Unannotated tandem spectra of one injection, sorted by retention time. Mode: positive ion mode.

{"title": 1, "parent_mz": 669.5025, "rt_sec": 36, "mzs": [477.986, 518.000, 540.015, 558.012, 582.011, 602.011, 618.938, 621.952, 622.029, 622.973, 623.020], "intensities": [4, 6, 21, 7, 5, 21, 5, 5, 100, 5, 16]}

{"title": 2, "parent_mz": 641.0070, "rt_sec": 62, "mzs": [319.152, 321.217, 373.960, 396.979, 455.997, 517.966, 518.001, 538.018, 540.010, 542.021, 562.012, 582.018, 582.049, 597.959, 602.024, 603.025, 617.977, 620.954, 637.984], "intensities": [4, 7, 6, 5, 5, 4, 10, 10, 6, 11, 10, 7, 7, 7, 100, 18, 6, 6, 8]}

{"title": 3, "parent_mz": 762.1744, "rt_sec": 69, "mzs": [85.031, 133.052, 147.068, 171.067, 185.015, 201.011, 219.015, 231.018, 243.014, 291.046, 303.048, 304.052, 317.084, 331.100, 333.060, 335.066, 347.068, 365.072, 377.013, 393.077, 401.012, 405.058, 463.143, 464.157, 487.049, 540.008, 602.022, 619.121, 631.109, 649.117, 659.537, 677.976, 695.912, 721.952], "intensities": [4, 9, 6, 4, 8, 4, 3, 5, 5, 5, 14, 5, 8, 8, 4, 4, 5, 4, 5, 4, 4, 4, 100, 6, 6, 6, 4, 4, 4, 4, 3, 8, 4, 6]}

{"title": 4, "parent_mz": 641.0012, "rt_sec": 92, "mzs": [204.974, 248.982, 319.188, 337.205, 455.991, 457.982, 518.003, 539.995, 540.997, 542.005, 582.012, 599.948, 602.022, 603.038, 604.030, 619.970, 622.023, 637.971], "intensities": [4, 5, 5, 4, 5, 5, 12, 7, 6, 9, 11, 5, 100, 13, 4, 8, 10, 10]}

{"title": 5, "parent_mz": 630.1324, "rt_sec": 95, "mzs": [85.030, 129.056, 140.988, 143.001, 158.998, 161.013, 170.997, 177.007, 185.011, 185.044, 201.008, 203.023, 219.018, 237.030, 243.018, 287.045, 289.060, 303.050, 304.054, 324.023, 325.031, 331.101, 334.061, 340.997, 347.062, 359.006, 365.071, 377.021, 378.016, 395.033, 401.019, 419.030, 485.038, 487.083, 503.051, 504.067], "intensities": [5, 5, 4, 6, 5, 3, 4, 5, 5, 4, 10, 4, 16, 4, 4, 4, 4, 100, 15, 12, 8, 63, 3, 8, 6, 7, 5, 29, 9, 16, 5, 14, 10, 8, 16, 3]}

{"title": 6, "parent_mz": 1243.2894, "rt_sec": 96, "mzs": [303.050, 304.053, 331.101, 465.103, 629.051, 630.056, 630.138, 630.644, 631.143, 633.145, 634.147, 635.150, 636.153, 649.109, 951.150, 952.152], "intensities": [17, 3, 3, 2, 6, 1, 2, 1, 2, 100, 27, 8, 2, 4, 2, 1]}

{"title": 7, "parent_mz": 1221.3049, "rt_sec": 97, "mzs": [129.056, 303.051, 304.054, 305.058, 465.105, 466.108], "intensities": [3, 100, 15, 3, 12, 3]}

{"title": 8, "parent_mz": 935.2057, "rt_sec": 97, "mzs": [129.054, 143.003, 201.002, 219.019, 237.026, 273.024, 289.063, 303.051, 304.056, 325.063, 334.068, 347.069, 365.072, 401.016, 419.027, 445.044, 465.099, 476.084, 476.579, 479.112, 485.040, 503.047, 504.064, 521.062, 557.613, 630.137, 630.637, 631.096, 632.102, 632.127, 633.133, 649.016, 649.108, 650.117, 651.119, 667.131], "intensities": [5, 2, 2, 7, 3, 2, 2, 100, 11, 6, 5, 8, 4, 3, 4, 2, 5, 9, 3, 2, 5, 5, 2, 2, 2, 6, 5, 12, 3, 4, 2, 3, 36, 14, 2, 2]}

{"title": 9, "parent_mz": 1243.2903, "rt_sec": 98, "mzs": [129.056, 303.052, 304.053, 331.098, 629.054, 630.052, 630.147, 630.641, 633.145, 634.149, 635.151, 636.154, 649.104, 650.103, 951.154], "intensities": [1, 16, 3, 2, 6, 1, 2, 1, 100, 25, 6, 1, 4, 1, 2]}

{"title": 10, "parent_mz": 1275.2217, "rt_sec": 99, "mzs": [129.056, 234.986, 301.011, 303.054, 361.038, 363.037, 416.996, 430.999, 442.000, 443.001, 452.988, 482.998, 502.060, 503.024, 517.026, 518.019, 519.024, 520.027, 521.029, 522.025, 631.104, 633.145, 634.143, 649.105, 656.009, 657.013, 658.005, 658.869, 659.011, 660.011, 664.067, 665.081, 666.074, 667.087, 967.121, 1259.260], "intensities": [2, 2, 3, 5, 2, 4, 3, 2, 3, 3, 2, 3, 2, 8, 3, 7, 76, 10, 8, 2, 2, 14, 6, 4, 6, 5, 100, 2, 39, 9, 3, 27, 11, 7, 4, 5]}

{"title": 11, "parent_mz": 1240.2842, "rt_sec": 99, "mzs": [85.029, 129.054, 303.051, 304.054, 331.099, 465.101, 611.150, 629.064, 630.147, 630.645, 631.123, 632.092, 633.015, 633.143, 634.146, 635.136, 635.169, 649.111, 650.110, 651.114, 951.145, 952.179], "intensities": [1, 2, 26, 3, 2, 5, 1, 3, 3, 2, 1, 1, 2, 100, 21, 1, 2, 4, 1, 1, 4, 2]}

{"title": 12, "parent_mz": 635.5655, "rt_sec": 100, "mzs": [169.052, 170.045, 177.009, 185.007, 185.041, 189.014, 201.009, 219.016, 237.019, 269.034, 303.050, 304.053, 324.024, 325.030, 326.032, 331.043, 331.099, 332.109, 333.105, 340.997, 359.006, 377.016, 378.015, 392.996, 395.027, 455.028, 461.031, 485.036, 487.089, 503.046, 540.011, 558.017, 622.029, 623.029, 631.105, 633.144], "intensities": [2, 2, 5, 3, 3, 2, 4, 7, 3, 2, 38, 10, 15, 10, 2, 2, 61, 10, 4, 6, 6, 22, 3, 3, 15, 2, 3, 7, 6, 5, 4, 2, 43, 6, 3, 100]}

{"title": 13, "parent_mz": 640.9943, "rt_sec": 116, "mzs": [189.096, 337.206, 373.984, 455.986, 518.011, 520.005, 540.004, 542.002, 562.024, 582.018, 599.944, 601.956, 602.025, 603.023, 617.974, 637.971], "intensities": [3, 4, 5, 6, 11, 4, 9, 7, 6, 13, 5, 7, 100, 20, 4, 6]}

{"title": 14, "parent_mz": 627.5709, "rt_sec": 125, "mzs": [143.001, 158.999, 189.008, 201.007, 219.018, 237.030, 266.931, 287.057, 291.933, 317.056, 324.995, 339.234, 343.010, 347.066, 361.021, 362.008, 379.033, 385.012, 415.976, 416.973, 429.052, 457.981, 469.044, 477.989, 478.964, 478.995, 480.003, 487.057, 542.006, 543.005, 560.014, 622.032, 623.041, 624.034, 624.892, 625.040], "intensities": [11, 5, 6, 12, 8, 5, 5, 21, 8, 7, 11, 6, 7, 6, 31, 5, 24, 6, 6, 7, 6, 6, 5, 9, 6, 6, 7, 13, 7, 9, 7, 59, 16, 100, 6, 63]}

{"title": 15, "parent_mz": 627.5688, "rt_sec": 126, "mzs": [98.974, 158.996, 170.987, 182.998, 185.013, 201.005, 211.023, 213.010, 219.016, 237.032, 287.056, 317.067, 324.999, 343.012, 347.060, 361.024, 362.024, 379.033, 385.031, 403.040, 415.971, 417.051, 469.037, 478.000, 478.978, 487.055, 540.005, 542.011, 542.972, 558.028, 560.014, 622.027, 623.034, 624.036, 625.036, 626.027], "intensities": [12, 11, 7, 7, 6, 13, 5, 7, 7, 9, 39, 9, 17, 10, 5, 45, 5, 23, 6, 11, 7, 5, 6, 9, 7, 18, 8, 10, 5, 6, 12, 100, 22, 73, 40, 5]}

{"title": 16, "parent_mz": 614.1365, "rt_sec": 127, "mzs": [85.028, 98.977, 129.052, 159.000, 177.011, 179.023, 182.998, 185.016, 185.041, 201.007, 203.018, 217.037, 219.017, 229.037, 245.033, 257.035, 287.054, 288.056, 289.056, 303.052, 308.029, 309.035, 324.997, 331.099, 332.111, 343.017, 347.072, 355.156, 361.023, 379.044, 403.040, 409.013, 460.088, 469.047, 471.096, 487.057], "intensities": [9, 8, 7, 6, 9, 6, 10, 8, 8, 12, 5, 8, 25, 6, 5, 7, 99, 16, 5, 9, 27, 20, 13, 100, 6, 9, 7, 6, 45, 17, 11, 5, 5, 12, 12, 14]}

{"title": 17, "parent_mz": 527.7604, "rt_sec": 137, "mzs": [85.026, 97.030, 112.074, 113.056, 115.020, 115.039, 127.035, 145.047, 146.052, 150.976, 161.130, 211.062, 224.063, 241.070, 273.220, 311.144, 337.203, 339.216, 414.334, 415.291, 415.342, 416.340, 527.768], "intensities": [6, 8, 17, 5, 6, 16, 6, 15, 6, 4, 6, 6, 4, 9, 8, 7, 8, 5, 100, 6, 35, 12, 4]}

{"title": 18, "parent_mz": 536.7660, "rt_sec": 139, "mzs": [84.081, 97.027, 107.086, 112.076, 113.082, 115.039, 121.100, 124.112, 127.038, 140.105, 145.049, 161.133, 255.210, 273.218, 329.084, 414.337, 415.340, 446.741, 457.208, 457.709, 461.743, 462.242, 479.138, 527.764, 528.266, 528.766, 529.266], "intensities": [1, 1, 1, 15, 1, 2, 1, 2, 1, 1, 4, 3, 3, 2, 2, 13, 4, 1, 4, 1, 3, 2, 3, 100, 54, 19, 4]}

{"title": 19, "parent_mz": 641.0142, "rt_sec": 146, "mzs": [201.082, 220.106, 289.954, 319.195, 337.200, 339.220, 455.980, 540.002, 562.025, 582.008, 597.951, 602.021, 603.036, 619.960, 637.967, 639.365], "intensities": [5, 4, 5, 4, 5, 6, 8, 5, 5, 9, 6, 100, 16, 5, 4, 5]}

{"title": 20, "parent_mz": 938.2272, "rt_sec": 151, "mzs": [129.058, 177.059, 245.072, 291.079, 303.048, 305.056, 325.050, 331.107, 639.190, 640.197], "intensities": [8, 39, 7, 13, 27, 7, 8, 10, 100, 14]}

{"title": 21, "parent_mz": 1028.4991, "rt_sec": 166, "mzs": [145.047, 163.062, 414.329, 622.020], "intensities": [71, 80, 60, 100]}

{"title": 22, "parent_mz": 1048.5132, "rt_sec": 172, "mzs": [97.029, 115.038, 127.038, 140.106, 141.108, 145.049, 163.060, 249.159, 253.195, 255.214, 256.215, 259.078, 273.221, 295.096, 325.111, 394.310, 398.342, 412.317, 413.310, 430.329, 435.285, 436.276, 574.371, 656.229, 1030.519, 1031.530, 1032.545, 1044.549, 1045.554, 1046.543], "intensities": [6, 8, 7, 100, 11, 13, 20, 6, 9, 35, 15, 8, 53, 7, 19, 10, 9, 22, 6, 6, 6, 13, 15, 6, 29, 18, 8, 9, 17, 17]}

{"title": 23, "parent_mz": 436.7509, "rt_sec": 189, "mzs": [85.028, 97.028, 107.085, 114.091, 115.036, 126.126, 127.038, 145.049, 145.100, 147.117, 159.118, 161.132, 162.134, 163.060, 255.210, 256.213, 273.222, 274.223, 398.341, 399.338, 416.352, 417.355, 418.359], "intensities": [1, 3, 1, 2, 1, 1, 2, 2, 1, 3, 2, 11, 2, 1, 13, 2, 10, 2, 7, 2, 100, 30, 5]}

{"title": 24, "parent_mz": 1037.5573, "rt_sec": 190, "mzs": [145.049, 163.060, 255.211, 273.221, 398.341, 416.352, 417.355, 435.273, 578.405, 579.408, 1016.545, 1034.554, 1035.156, 1035.556, 1037.562], "intensities": [2, 2, 3, 2, 2, 7, 3, 1, 3, 2, 1, 100, 1, 92, 12]}

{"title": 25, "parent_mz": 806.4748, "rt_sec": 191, "mzs": [127.037, 145.051, 163.060, 255.211, 256.211, 273.223, 398.338, 399.351, 416.353, 417.357, 435.270, 436.275, 528.771, 560.389, 578.404, 579.408, 580.415], "intensities": [1, 2, 2, 7, 2, 2, 1, 1, 7, 2, 3, 1, 1, 2, 100, 31, 6]}

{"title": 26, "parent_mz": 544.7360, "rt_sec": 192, "mzs": [114.091, 126.126, 145.050, 161.132, 185.960, 186.967, 187.976, 199.975, 203.970, 209.963, 215.972, 216.979, 233.981, 234.991, 255.211, 256.213, 271.998, 273.223, 275.993, 277.000, 287.993, 289.002, 290.008, 302.011, 311.992, 378.026, 379.027, 398.340, 399.349, 414.334, 416.352, 417.354, 418.358, 444.346, 458.364, 474.353], "intensities": [4, 4, 6, 9, 4, 3, 5, 4, 6, 4, 7, 4, 5, 10, 21, 5, 5, 11, 39, 13, 8, 7, 8, 4, 4, 14, 7, 7, 5, 5, 100, 30, 4, 7, 4, 4]}

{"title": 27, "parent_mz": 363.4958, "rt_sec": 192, "mzs": [91.058, 97.027, 105.065, 124.112, 144.957, 147.119, 150.966, 158.974, 159.118, 161.134, 162.966, 168.960, 172.952, 174.967, 176.981, 185.133, 186.969, 198.966, 204.978, 210.974, 216.978, 222.966, 232.994, 234.991, 235.992, 236.990, 255.208, 256.212, 273.220, 276.999, 288.995, 301.002, 313.005, 316.261, 317.266, 339.218], "intensities": [8, 15, 11, 8, 12, 10, 9, 16, 17, 38, 9, 15, 9, 12, 9, 9, 36, 23, 9, 13, 38, 8, 14, 100, 9, 18, 31, 9, 22, 46, 11, 9, 11, 17, 9, 11]}

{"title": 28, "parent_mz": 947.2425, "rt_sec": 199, "mzs": [97.029, 147.046, 151.078, 167.030, 167.067, 207.066, 208.068, 219.067, 223.063, 273.040, 299.053, 301.035, 302.036, 303.089, 313.046, 327.046, 337.097, 339.117, 353.031, 371.044, 397.054, 423.068, 479.093, 480.092, 485.072, 486.073, 525.093, 537.119, 603.114, 621.124, 622.123, 623.139, 639.042, 639.135, 640.135, 641.131], "intensities": [5, 3, 3, 3, 5, 32, 5, 3, 3, 14, 4, 29, 6, 12, 3, 3, 4, 3, 8, 6, 9, 3, 14, 4, 10, 7, 3, 3, 5, 18, 6, 5, 4, 100, 38, 8]}

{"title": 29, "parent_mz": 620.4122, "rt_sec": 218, "mzs": [125.992, 247.932, 255.211, 269.937, 274.930, 287.947, 289.943, 290.925, 291.937, 292.923, 311.945, 329.959, 331.953, 333.948, 349.960, 351.959, 352.944, 353.955, 354.941, 373.964, 391.977, 393.971, 395.968, 413.976, 415.973, 455.987, 457.983, 475.993, 477.989, 478.985, 495.998, 540.006, 541.009, 558.018, 559.020, 602.022], "intensities": [4, 2, 3, 4, 3, 3, 6, 4, 3, 2, 3, 3, 11, 3, 2, 7, 3, 4, 3, 4, 3, 21, 4, 13, 13, 18, 5, 20, 36, 4, 2, 100, 10, 31, 3, 2]}

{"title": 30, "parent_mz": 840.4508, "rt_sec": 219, "mzs": [175.090, 177.050, 213.089, 255.204, 281.085, 314.137, 383.008, 544.439, 840.455], "intensities": [3, 6, 3, 4, 3, 3, 3, 3, 100]}

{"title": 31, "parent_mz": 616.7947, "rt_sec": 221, "mzs": [115.037, 121.064, 124.079, 126.124, 141.041, 161.131, 173.135, 177.056, 178.061, 205.042, 205.089, 209.075, 229.150, 255.212, 256.211, 291.099, 307.113, 329.146, 334.152, 337.203, 339.113, 355.188, 413.975, 415.954, 416.354, 417.356, 455.983, 477.992, 540.001, 558.022, 608.280, 616.790], "intensities": [13, 17, 14, 28, 13, 25, 16, 100, 18, 16, 17, 14, 15, 67, 16, 14, 13, 13, 18, 25, 25, 13, 31, 18, 35, 29, 34, 19, 60, 23, 25, 70]}

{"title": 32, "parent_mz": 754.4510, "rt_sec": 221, "mzs": [87.079, 114.092, 135.086, 147.118, 161.129, 177.055, 255.204, 273.223, 284.009, 313.167, 339.109, 363.068, 416.349, 432.187, 435.261, 467.177, 548.051, 602.027, 622.023, 711.926, 713.951, 731.933, 736.436, 754.454], "intensities": [5, 9, 5, 6, 6, 70, 9, 8, 5, 6, 15, 5, 10, 6, 5, 6, 7, 8, 8, 6, 5, 6, 16, 100]}

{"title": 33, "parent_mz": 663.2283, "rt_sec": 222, "mzs": [159.113, 177.050, 255.211, 309.107, 339.215, 455.982, 463.099, 547.223, 557.748, 584.011, 602.028, 620.421, 621.418, 622.040, 663.238], "intensities": [6, 17, 6, 6, 6, 8, 7, 5, 6, 6, 24, 8, 8, 11, 100]}

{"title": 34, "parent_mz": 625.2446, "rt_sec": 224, "mzs": [121.065, 201.055, 269.934, 289.942, 323.092, 331.954, 351.960, 353.954, 393.971, 395.966, 413.977, 415.973, 455.988, 457.984, 460.176, 475.993, 477.988, 478.992, 540.007, 541.008, 558.017, 559.020, 622.029, 623.032], "intensities": [1, 2, 1, 1, 2, 2, 2, 1, 5, 1, 3, 2, 4, 1, 2, 4, 8, 2, 17, 5, 6, 2, 100, 36]}

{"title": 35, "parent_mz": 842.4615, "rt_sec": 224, "mzs": [177.049, 225.105, 308.097, 339.222, 622.009, 696.037, 842.469], "intensities": [3, 3, 3, 3, 3, 3, 100]}

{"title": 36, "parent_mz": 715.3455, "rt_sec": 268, "mzs": [85.027, 95.086, 178.091, 181.046, 211.144, 239.121, 314.141, 323.089, 324.098, 355.118, 367.111, 543.399, 553.305, 622.022, 697.944, 715.355], "intensities": [4, 5, 4, 6, 5, 5, 5, 10, 6, 9, 5, 4, 14, 8, 4, 100]}

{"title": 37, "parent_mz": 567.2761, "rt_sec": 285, "mzs": [137.056, 177.055, 235.071, 265.085, 331.096, 337.836, 567.276], "intensities": [7, 6, 7, 9, 12, 5, 100]}

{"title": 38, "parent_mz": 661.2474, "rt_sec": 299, "mzs": [161.135, 211.139, 255.211, 267.088, 282.933, 313.070, 314.133, 320.878, 409.170, 419.124, 532.221, 557.202, 559.216, 560.214, 561.220, 587.212, 588.206, 589.214, 602.027, 619.162, 619.239, 620.241, 621.245, 622.043, 622.236, 661.247], "intensities": [2, 3, 3, 3, 2, 3, 3, 3, 2, 2, 2, 4, 23, 10, 8, 9, 3, 5, 7, 5, 100, 51, 31, 2, 5, 32]}

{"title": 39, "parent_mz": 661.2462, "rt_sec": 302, "mzs": [116.079, 171.042, 277.217, 319.184, 351.153, 353.174, 381.207, 556.197, 559.215, 560.219, 561.213, 587.220, 591.233, 602.014, 619.240, 620.246, 621.236, 622.034, 661.244], "intensities": [6, 8, 6, 6, 6, 6, 6, 6, 31, 8, 10, 18, 6, 13, 100, 31, 18, 6, 15]}

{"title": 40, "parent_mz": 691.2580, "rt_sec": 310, "mzs": [123.085, 163.064, 193.122, 241.087, 290.189, 319.188, 321.204, 327.164, 367.244, 383.214, 455.997, 513.174, 523.169, 527.202, 539.961, 540.005, 541.020, 556.190, 582.023, 583.030, 600.209, 601.228, 602.034, 603.237, 614.221, 617.240, 630.469, 633.250, 659.222, 660.254, 661.248, 662.241, 673.259, 676.226, 678.226, 691.258], "intensities": [2, 3, 3, 3, 3, 2, 2, 2, 3, 3, 3, 3, 3, 3, 4, 9, 3, 3, 5, 3, 3, 8, 4, 2, 2, 4, 5, 5, 7, 8, 4, 3, 3, 4, 3, 100]}

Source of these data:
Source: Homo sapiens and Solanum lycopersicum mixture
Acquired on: maXis
Material: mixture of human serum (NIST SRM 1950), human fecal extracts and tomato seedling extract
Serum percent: 0
Extract: 70/30 methanol/water, SPE Oasis HLB
Dataset: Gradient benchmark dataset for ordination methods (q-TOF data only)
